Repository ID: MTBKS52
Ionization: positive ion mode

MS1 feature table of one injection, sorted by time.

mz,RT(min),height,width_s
117.960,5.86,9.1e0,4
112.975,5.86,8.1e0,5
355.128,5.86,7.1e0,2
112.016,5.87,3.0e1,8
139.967,5.87,1.1e1,3
128.953,5.89,3.9e1,4
233.993,5.89,3.7e1,4
121.031,5.89,4.0e1,5
188.995,5.89,1.3e1,4
183.987,5.89,6.1e0,3
777.211,5.90,3.2e1,2
235.983,5.90,2.2e1,5
201.007,5.91,2.5e1,3
110.021,5.92,2.1e1,5
117.935,5.92,5.1e0,5
236.176,5.93,9.1e0,5
149.955,5.93,8.1e0,4
100.511,5.94,1.7e1,4
114.980,5.94,6.1e0,4
115.965,5.94,1.5e1,5
158.001,5.94,8.1e0,8
182.987,5.95,2.8e1,5
111.983,5.95,2.0e1,4
184.988,5.95,7.1e0,2
128.956,5.97,4.3e1,5
805.209,5.99,4.4e1,3
114.972,6.02,1.2e1,4
111.520,6.03,7.1e0,9
102.037,6.03,5.4e0,10
699.183,6.05,3.1e1,5
110.019,6.05,1.9e1,5
169.981,6.05,1.4e1,5
117.965,6.05,9.1e0,3
201.007,6.05,2.8e1,5
727.187,6.05,2.6e1,6
169.985,6.06,1.5e1,9
140.998,6.07,5.1e0,4
182.984,6.08,2.8e1,13
201.012,6.09,3.0e1,11
689.213,6.09,2.4e1,3
